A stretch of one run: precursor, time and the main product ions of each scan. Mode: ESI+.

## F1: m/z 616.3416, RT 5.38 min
mz,intensity
148.075,14
180.104,69
181.107,9
202.086,58
203.089,5
305.189,4
315.171,100
316.174,13
327.171,33
328.174,4
349.147,10
367.157,18
368.160,3
456.220,7
510.230,11
511.234,3

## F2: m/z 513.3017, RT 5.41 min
mz,intensity
126.093,3
180.104,100
181.107,10
224.061,5
242.071,6
269.138,3
331.137,5
349.146,25
350.148,4
367.157,38
368.159,8
465.256,10
510.359,3

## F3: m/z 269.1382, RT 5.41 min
mz,intensity
107.088,3
135.047,9
139.041,15
153.057,25
209.120,100
210.123,10
267.158,8

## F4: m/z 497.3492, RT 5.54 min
mz,intensity
95.086,52
107.088,50
109.102,60
119.087,51
131.087,57
145.103,78
147.119,65
159.119,65
161.134,76
175.151,49
185.134,51
187.150,48
221.155,49
233.082,50
381.319,74
494.318,77
495.295,87
495.327,100

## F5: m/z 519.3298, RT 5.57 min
mz,intensity
180.104,4
413.239,26
414.243,6
431.249,56
432.253,12
449.260,48
450.264,10
451.264,4
467.270,24
468.274,6
495.265,9
499.312,5
501.320,7
516.301,4
516.346,5
516.369,5
517.317,73
519.331,100

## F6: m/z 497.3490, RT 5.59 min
mz,intensity
81.071,45
95.086,61
107.086,45
109.101,52
119.087,49
131.087,42
133.088,50
133.102,57
147.119,51
159.120,56
161.134,58
203.145,41
221.156,66
233.081,49
381.095,50
494.321,58
495.294,61
495.329,100

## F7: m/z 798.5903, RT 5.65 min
mz,intensity
309.260,12
337.256,6
355.266,32
356.270,8
373.277,76
374.280,21
391.287,100
392.291,28
393.293,4
401.256,7
408.314,4
410.261,12
410.763,6
413.269,64
414.273,5
605.400,25
605.902,20
606.403,8

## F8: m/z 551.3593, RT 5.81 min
mz,intensity
124.077,4
136.114,36
137.117,3
180.104,100
181.107,12
259.183,18
299.178,10
300.185,8
303.173,13
305.188,4
424.261,6
548.371,6
549.370,12
551.357,3

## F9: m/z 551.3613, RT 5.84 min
mz,intensity
124.077,4
136.114,36
137.117,5
180.104,100
181.107,12
259.183,15
260.186,3
299.178,8
300.184,7
303.174,11
305.189,5
424.261,3
548.378,5
549.369,10

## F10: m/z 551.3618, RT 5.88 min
mz,intensity
124.077,7
126.093,3
136.114,59
137.117,6
180.104,100
181.108,13
259.183,43
260.186,8
301.194,7
303.173,4
305.189,4
426.278,16
427.282,5

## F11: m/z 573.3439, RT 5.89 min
mz,intensity
146.060,21
148.075,23
180.105,5
202.086,100
203.089,13
269.164,5
281.165,18
283.182,4
313.156,15
315.171,97
316.174,19
323.176,4
325.156,9
327.171,48
328.173,10
448.260,6
571.337,7
573.345,56

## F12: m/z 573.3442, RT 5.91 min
mz,intensity
146.060,21
148.075,24
180.104,5
202.086,100
203.089,13
281.165,15
282.167,4
283.180,4
313.155,12
315.171,96
316.175,21
323.176,4
325.155,7
327.171,47
328.174,10
448.261,7
571.333,7
573.344,52

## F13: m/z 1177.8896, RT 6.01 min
mz,intensity
339.272,5
357.282,100
358.285,26
359.289,3
375.293,18
376.296,5
785.596,12
786.600,6

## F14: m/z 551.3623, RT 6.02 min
mz,intensity
126.093,4
136.114,27
180.104,100
181.107,11
259.183,18
260.187,4
305.189,5
426.279,6

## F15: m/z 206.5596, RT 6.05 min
mz,intensity
77.040,24
84.961,7
95.050,15
105.036,85
106.039,8
117.002,10
120.998,3
150.986,6
160.994,29
165.023,3
174.984,3
179.003,56
180.007,5
182.997,3
184.007,3
197.015,100
199.046,4

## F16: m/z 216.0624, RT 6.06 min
mz,intensity
56.967,3
77.039,7
95.050,15
105.035,96
106.038,6
117.003,10
160.994,29
179.003,66
197.014,100
202.017,3

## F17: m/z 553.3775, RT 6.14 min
mz,intensity
126.092,4
136.114,21
180.104,100
181.108,11
261.199,3
305.189,4
551.330,3
551.353,4

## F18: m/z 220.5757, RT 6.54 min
mz,intensity
77.039,10
79.056,5
91.054,4
95.049,12
105.035,83
106.039,6
117.002,6
150.986,4
160.994,21
165.996,4
168.999,4
178.976,5
179.004,56
197.015,89
198.018,4
215.026,100

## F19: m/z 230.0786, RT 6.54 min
mz,intensity
77.040,11
95.050,11
105.035,86
106.037,5
117.002,4
160.994,16
179.004,45
197.015,77
215.025,100

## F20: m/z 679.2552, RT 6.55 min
mz,intensity
337.108,100
338.111,21
365.140,62
366.142,15

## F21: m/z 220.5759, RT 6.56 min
mz,intensity
77.038,9
91.057,4
95.051,16
105.035,77
105.072,9
106.038,5
117.004,8
150.985,6
160.992,33
179.005,41
180.005,7
197.014,71
198.019,6
215.025,100
216.030,10

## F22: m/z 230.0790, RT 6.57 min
mz,intensity
77.039,8
95.050,12
105.035,79
160.994,24
179.004,41
197.015,82
215.026,100
216.027,6

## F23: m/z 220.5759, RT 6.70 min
mz,intensity
77.041,11
95.050,14
105.035,84
106.038,6
117.003,7
150.986,5
160.994,13
179.003,38
184.005,3
197.015,66
198.019,4
215.025,100
216.027,5

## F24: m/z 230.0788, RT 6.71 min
mz,intensity
77.040,7
95.050,10
105.035,76
160.994,21
179.004,42
197.015,71
198.018,3
215.025,100
216.031,3

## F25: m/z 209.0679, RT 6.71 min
mz,intensity
77.039,11
84.960,8
95.050,19
105.036,100
117.002,6
149.063,7
160.994,26
179.004,35
197.016,66
198.019,5
200.077,6
203.061,7

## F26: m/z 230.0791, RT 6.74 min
mz,intensity
77.040,6
95.050,11
105.035,75
106.039,4
117.003,4
160.993,19
179.004,40
197.015,66
198.019,3
215.025,100
216.029,4

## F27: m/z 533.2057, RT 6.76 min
mz,intensity
105.035,86
106.038,7
163.078,100
164.081,11
179.005,5
197.016,8
215.025,11
301.113,30
319.053,7
362.132,71
363.136,9
381.105,14
399.116,51
400.120,12
503.142,88
504.145,28
521.152,27
522.157,9

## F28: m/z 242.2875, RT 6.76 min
mz,intensity
77.040,8
95.052,11
105.035,89
106.039,7
115.008,3
150.986,5
160.993,21
163.079,9
179.005,51
180.008,5
197.015,78
198.018,7
215.025,100
216.025,11
217.029,5
233.036,6
239.037,6
242.287,8

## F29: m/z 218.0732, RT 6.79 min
mz,intensity
77.041,11
95.052,21
105.035,82
106.041,10
116.999,6
137.029,5
150.986,8
160.993,12
179.004,32
197.015,66
213.085,6
215.025,100
216.029,8

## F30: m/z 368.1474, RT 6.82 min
mz,intensity
105.035,10
163.077,5
243.103,9
244.105,6
365.139,42
366.143,100

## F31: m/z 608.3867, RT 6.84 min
mz,intensity
89.062,59
121.068,31
133.090,100
144.082,41
147.085,16
166.096,33
177.118,50
188.109,15
221.145,15
247.213,55
267.166,17
291.239,29
363.188,13
407.215,40
451.242,45
495.268,29
605.437,52
606.441,22

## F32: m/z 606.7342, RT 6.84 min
mz,intensity
89.063,59
121.068,33
124.084,14
133.090,100
144.082,42
147.084,19
165.096,14
166.096,32
177.118,60
188.109,17
221.146,15
247.213,60
291.239,38
363.188,18
365.146,35
407.215,32
451.243,42
495.270,29

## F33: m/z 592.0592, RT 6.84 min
mz,intensity
89.062,17
121.069,10
133.090,28
144.082,11
166.095,12
177.118,17
180.108,34
188.109,6
221.145,6
247.213,18
291.240,11
299.147,7
301.163,100
302.167,17
407.214,13
451.243,13
495.268,10
589.404,9

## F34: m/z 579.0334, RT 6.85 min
mz,intensity
89.062,65
121.069,31
133.090,100
144.082,41
147.085,20
165.096,20
166.096,30
177.118,62
188.109,20
221.145,20
247.213,62
291.240,40
363.188,24
407.215,43
451.242,53
495.268,39
576.302,17
577.419,22

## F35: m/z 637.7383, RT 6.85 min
mz,intensity
89.062,43
121.068,24
133.090,75
144.082,29
147.085,12
166.096,18
177.117,42
188.109,14
221.145,12
247.212,45
291.240,25
319.204,16
337.214,100
338.218,21
355.225,40
407.216,25
451.243,29
495.269,18

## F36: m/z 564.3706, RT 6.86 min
mz,intensity
89.064,60
121.071,32
133.093,84
144.085,36
147.088,19
165.099,18
166.099,19
177.121,47
221.151,15
247.217,46
291.246,27
407.222,40
451.250,40
495.277,29
561.422,100
561.513,35
562.425,36
562.515,17

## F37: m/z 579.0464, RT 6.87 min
mz,intensity
85.105,20
89.064,70
121.071,40
133.093,100
144.085,39
147.089,20
165.099,24
166.099,26
177.122,67
221.150,18
247.218,59
291.245,35
363.194,19
407.223,44
451.251,52
495.279,37
576.313,32
577.430,33

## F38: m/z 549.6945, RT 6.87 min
mz,intensity
85.106,18
89.064,68
121.070,46
133.093,100
144.085,39
147.087,22
166.099,21
177.122,49
221.150,17
247.218,51
257.177,27
291.246,29
363.196,22
407.222,44
451.250,51
473.365,19
495.278,34
547.386,49

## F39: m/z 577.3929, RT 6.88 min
mz,intensity
89.064,45
121.071,30
133.093,71
144.084,27
147.088,13
165.099,12
166.098,16
177.122,42
221.150,11
247.218,41
291.247,21
359.311,10
407.224,23
451.251,35
495.279,19
574.391,11
575.310,100
575.416,54

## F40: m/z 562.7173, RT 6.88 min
mz,intensity
89.064,64
121.071,47
124.088,17
133.093,100
144.085,35
147.088,26
165.099,20
166.099,22
177.122,57
247.218,57
291.246,37
359.310,16
363.195,19
407.222,33
451.252,45
451.294,18
495.279,31
559.408,22

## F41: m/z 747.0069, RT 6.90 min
mz,intensity
89.065,46
121.072,17
133.094,100
144.085,27
147.090,13
165.100,16
166.100,23
175.107,10
177.122,59
188.114,13
221.151,18
247.219,57
248.221,11
291.247,57
292.251,11
407.226,20
451.252,22
495.281,15

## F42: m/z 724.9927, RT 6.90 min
mz,intensity
89.065,45
121.072,20
131.078,11
133.093,100
144.085,31
147.089,15
165.100,14
166.101,24
177.122,57
188.114,15
221.151,17
247.220,64
248.224,13
291.248,57
292.251,14
407.224,19
451.252,21
495.281,17

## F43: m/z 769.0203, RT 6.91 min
mz,intensity
89.065,49
121.072,15
133.093,100
144.085,25
147.088,12
165.100,14
166.100,23
177.122,58
188.114,16
221.152,18
247.219,60
291.248,54
292.251,12
407.225,16
451.253,22
495.281,13
766.543,13
769.016,26

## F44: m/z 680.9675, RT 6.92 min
mz,intensity
89.065,54
121.072,27
133.094,100
144.086,27
147.089,16
165.101,20
166.101,24
177.123,56
221.152,19
247.220,75
248.224,14
291.249,59
292.251,13
365.158,17
407.227,25
451.255,28
495.284,19
677.482,14

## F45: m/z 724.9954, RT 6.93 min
mz,intensity
89.065,50
121.072,22
133.094,100
144.086,29
147.089,14
165.101,17
166.101,24
177.123,56
188.115,15
210.131,10
221.152,18
247.221,65
248.223,13
291.249,59
292.251,12
407.227,20
451.253,26
495.284,17

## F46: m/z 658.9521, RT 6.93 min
mz,intensity
89.065,55
121.073,28
133.094,100
144.086,29
147.089,19
165.101,21
166.100,23
177.123,56
188.115,15
221.152,16
247.220,73
248.224,16
263.252,13
291.249,50
407.227,21
451.255,27
451.297,27
495.281,18

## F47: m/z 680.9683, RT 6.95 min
mz,intensity
89.065,63
121.072,27
133.094,100
144.086,30
147.090,18
165.102,21
166.101,21
177.123,55
188.116,13
221.152,20
247.221,75
248.224,15
291.250,57
365.158,13
407.227,24
451.256,28
495.285,21
677.480,15

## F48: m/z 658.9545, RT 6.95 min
mz,intensity
89.065,54
121.072,28
133.094,100
144.086,28
147.089,17
165.101,20
166.101,24
177.124,56
188.115,17
221.152,20
247.221,76
248.224,16
291.250,56
407.227,25
433.286,13
451.257,30
451.297,25
495.283,19

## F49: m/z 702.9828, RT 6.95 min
mz,intensity
89.065,52
121.072,23
133.094,100
144.086,30
147.090,17
165.102,18
166.101,22
177.123,50
188.116,14
221.153,19
247.221,65
248.224,12
291.249,52
292.254,12
407.227,20
451.256,24
495.284,16
605.456,11

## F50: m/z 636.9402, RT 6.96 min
mz,intensity
89.065,57
121.073,33
133.094,100
144.086,34
147.090,21
165.101,23
166.101,24
177.124,56
188.116,17
221.152,19
247.220,78
248.224,17
291.249,53
407.228,29
451.255,32
495.284,20
633.454,22
634.455,15

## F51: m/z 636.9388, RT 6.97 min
mz,intensity
89.065,61
121.072,35
133.094,100
144.086,30
147.089,17
165.101,21
166.101,25
177.123,61
188.115,16
221.151,19
247.220,78
248.224,18
291.249,51
407.227,28
451.256,28
495.284,21
633.453,23
634.456,16

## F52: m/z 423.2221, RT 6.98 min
mz,intensity
89.065,7
95.093,1
123.126,1
133.094,5
151.084,2
239.161,4
311.094,1
335.208,2
337.224,4
353.219,6
354.221,2
355.230,2
367.156,15
368.161,3
371.233,9
372.239,2
421.283,4
423.223,100

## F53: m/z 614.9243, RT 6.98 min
mz,intensity
89.065,61
121.072,35
133.094,100
144.086,32
147.089,21
165.101,21
166.101,25
177.123,58
188.115,14
221.153,21
247.220,78
248.224,16
291.249,57
319.242,42
363.200,14
407.226,31
451.255,34
495.283,21

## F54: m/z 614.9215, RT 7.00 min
mz,intensity
89.065,53
121.071,40
133.093,100
144.085,27
147.089,22
149.105,20
165.100,21
166.100,27
177.122,59
188.114,17
221.151,19
247.220,71
291.248,44
319.241,57
407.224,28
451.252,26
495.281,23
613.373,14

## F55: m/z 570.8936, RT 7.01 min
mz,intensity
89.065,20
121.071,14
133.093,29
144.085,10
147.089,9
177.122,17
202.095,19
247.219,23
291.248,12
315.185,20
347.127,13
348.132,9
407.225,9
446.207,10
451.252,11
567.247,24
568.251,100
569.253,23

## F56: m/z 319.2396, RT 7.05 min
mz,intensity
81.074,7
93.074,5
95.091,10
99.052,7
105.039,6
109.107,6
121.106,5
135.125,5
136.118,8
137.141,6
147.122,7
150.073,5
175.153,5
227.070,5
319.239,100

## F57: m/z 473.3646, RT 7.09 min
mz,intensity
89.064,1
133.094,1
165.099,1
177.123,1
413.254,1
431.264,2
432.271,1
447.238,1
449.276,5
450.280,2
470.313,1
471.314,3
471.364,2
473.367,100

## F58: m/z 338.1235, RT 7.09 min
mz,intensity
95.087,35
99.049,19
159.125,29
235.182,29
251.089,18
321.224,20
336.205,19
338.124,100

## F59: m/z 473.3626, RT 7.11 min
mz,intensity
89.064,1
95.093,1
133.093,2
135.123,1
147.124,1
165.099,6
177.122,1
449.276,2
471.330,2
471.361,3
473.366,100

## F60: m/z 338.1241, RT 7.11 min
mz,intensity
95.090,18
105.077,16
177.052,17
179.012,15
259.097,16
273.116,18
321.228,56
335.205,30
336.202,15
338.125,100

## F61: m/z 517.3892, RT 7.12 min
mz,intensity
85.105,1
89.064,4
102.074,1
107.091,1
121.108,1
133.093,5
144.086,2
177.003,1
177.123,3
195.012,1
221.148,1
289.177,1
333.203,1
375.220,1
514.340,1
515.343,4
515.386,4
517.394,100

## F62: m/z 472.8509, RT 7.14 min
mz,intensity
71.090,15
85.106,13
89.064,73
133.093,100
144.086,21
165.101,99
166.097,15
177.123,54
251.089,13
277.111,24
333.205,24
357.253,12
375.215,13
419.242,15
450.304,14
470.323,16
470.355,21
471.316,55

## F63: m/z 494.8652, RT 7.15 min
mz,intensity
85.106,9
89.065,33
95.091,10
98.990,18
133.093,57
137.068,11
144.085,14
155.019,49
165.100,100
166.103,21
177.121,27
221.153,10
241.229,40
333.207,11
375.222,11
417.354,9
493.265,20
493.342,13

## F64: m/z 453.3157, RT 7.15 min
mz,intensity
89.064,5
133.093,9
165.099,2
166.099,3
177.121,3
207.063,3
233.080,3
241.230,8
251.093,5
289.175,3
333.205,2
371.227,3
428.289,3
450.308,31
450.809,19
451.313,10
451.810,3
453.315,100

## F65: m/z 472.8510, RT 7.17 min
mz,intensity
71.090,16
85.107,16
89.064,99
102.073,14
133.094,100
144.085,30
165.100,72
166.099,32
177.121,69
188.114,13
221.147,21
251.091,23
289.177,27
331.187,17
333.205,27
339.232,27
375.216,13
419.248,18

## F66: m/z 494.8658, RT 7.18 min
mz,intensity
85.105,14
89.065,56
98.989,13
133.093,100
137.066,46
144.086,32
155.019,58
165.100,65
166.101,19
177.122,50
207.115,16
221.150,16
241.229,21
289.181,15
333.208,14
417.358,34
493.264,32
493.334,18

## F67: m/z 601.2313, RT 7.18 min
mz,intensity
89.064,1
133.093,2
149.140,1
153.135,1
167.151,2
195.186,1
233.090,20
234.094,2
247.255,5
265.266,9
266.269,2
283.278,11
284.281,2
381.112,26
382.117,6
479.190,10
480.194,3
601.232,100

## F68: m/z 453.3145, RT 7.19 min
mz,intensity
89.065,4
133.093,6
137.067,3
144.085,3
177.122,5
207.063,2
241.229,4
251.095,3
289.176,2
333.202,3
371.228,3
417.355,2
428.291,3
437.257,2
450.306,28
450.806,19
451.311,7
453.314,100

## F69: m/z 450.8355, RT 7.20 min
mz,intensity
71.089,25
85.106,37
89.065,74
133.094,100
137.067,30
144.084,27
151.083,79
177.121,53
207.064,21
221.148,27
233.083,25
241.228,26
251.095,38
277.109,25
289.174,30
333.203,51
375.216,21
449.312,25

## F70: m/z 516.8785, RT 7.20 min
mz,intensity
71.089,11
85.106,13
89.065,71
95.091,11
133.093,100
144.085,25
166.099,20
177.122,55
178.125,10
221.152,19
289.175,17
333.204,18
375.216,15
377.232,12
419.241,11
514.337,30
514.831,10
515.338,25

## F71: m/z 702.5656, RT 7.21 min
mz,intensity
85.106,10
89.064,43
99.122,7
113.138,9
117.097,7
127.155,6
133.093,100
134.096,7
177.121,54
178.124,6
221.149,14
271.275,6
315.304,8
503.326,11
685.540,30
686.542,12
699.456,12
702.566,44

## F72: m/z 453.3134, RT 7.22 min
mz,intensity
71.090,3
85.105,2
89.064,7
133.093,9
137.066,5
144.085,2
177.122,4
207.063,3
251.091,3
275.122,3
289.177,3
333.204,3
375.213,2
450.305,22
450.806,18
451.309,6
451.812,2
453.313,100

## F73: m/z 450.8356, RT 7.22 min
mz,intensity
85.104,15
89.064,57
133.093,100
137.066,19
144.082,21
151.085,21
166.101,17
177.120,65
191.118,17
207.065,16
221.150,17
241.227,35
251.091,34
277.107,31
289.175,27
333.199,24
428.290,37
437.256,18

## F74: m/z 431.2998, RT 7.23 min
mz,intensity
89.064,4
133.093,4
151.081,3
233.081,3
251.091,4
271.219,9
277.112,3
406.778,3
428.292,25
428.793,29
429.296,14
429.338,100
431.299,51

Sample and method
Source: Homo sapiens
MS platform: impact
Method: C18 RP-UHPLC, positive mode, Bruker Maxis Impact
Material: Stool
Dataset: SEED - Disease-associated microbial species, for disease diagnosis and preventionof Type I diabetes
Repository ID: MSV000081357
